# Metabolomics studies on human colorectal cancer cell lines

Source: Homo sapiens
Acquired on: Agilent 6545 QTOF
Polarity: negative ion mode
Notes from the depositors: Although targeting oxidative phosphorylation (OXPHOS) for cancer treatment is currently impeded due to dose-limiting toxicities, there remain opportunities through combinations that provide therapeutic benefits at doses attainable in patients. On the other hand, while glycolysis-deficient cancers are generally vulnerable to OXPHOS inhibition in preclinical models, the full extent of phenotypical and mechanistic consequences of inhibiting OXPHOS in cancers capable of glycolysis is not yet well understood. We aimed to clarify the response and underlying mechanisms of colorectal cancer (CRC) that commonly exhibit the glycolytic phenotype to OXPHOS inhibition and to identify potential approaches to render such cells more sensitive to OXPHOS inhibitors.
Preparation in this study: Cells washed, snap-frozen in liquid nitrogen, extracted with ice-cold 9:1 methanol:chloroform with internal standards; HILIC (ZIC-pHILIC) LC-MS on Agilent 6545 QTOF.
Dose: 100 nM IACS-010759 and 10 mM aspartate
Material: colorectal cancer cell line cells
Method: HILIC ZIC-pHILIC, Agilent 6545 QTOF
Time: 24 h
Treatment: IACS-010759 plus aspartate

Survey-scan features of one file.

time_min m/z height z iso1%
4.29 131.034 2.9e3 - -
4.29 223.188 2.7e3 - -
4.29 842.565 2.2e3 - -
4.29 381.000 1.9e3 - -
4.30 239.160 5.7e3 - -
4.30 229.163 4.9e3 - -
4.30 414.284 2.2e3 - -
4.30 213.111 1.9e3 - -
4.31 494.969 7.8e3 - -
4.31 360.174 4.0e3 - -
4.31 138.020 3.0e3 - -
4.31 251.165 2.6e3 - -
4.31 834.610 1.9e3 - -
4.34 544.965 7.4e3 - -
4.34 418.099 3.4e3 - -
4.35 167.107 7.7e3 - -
4.35 196.110 6.7e3 - -
4.35 746.542 4.9e3 - -
4.35 196.127 3.2e3 - -
4.35 139.113 1.9e3 - -
4.36 121.031 2.6e3 - -
4.36 280.164 2.6e3 - -
4.36 225.089 2.5e3 - -
4.36 179.107 2.1e3 - -
4.37 253.177 2.3e3 - -
4.37 254.146 1.9e3 - -
4.38 167.124 4.0e3 - -
4.38 178.100 3.8e3 - -
4.38 244.154 3.5e3 - -
4.38 99.045 2.6e3 - -
4.38 244.177 2.5e3 - -
4.38 199.096 2.3e3 - -
4.38 111.045 1.9e3 - -
4.39 294.982 4.5e3 - -
4.39 281.002 3.5e3 - -
4.39 171.103 3.4e3 - -
4.39 87.009 2.6e3 - -
4.40 373.150 1.9e3 - -
4.42 400.271 2.5e3 - -
4.43 255.087 2.2e3 - -
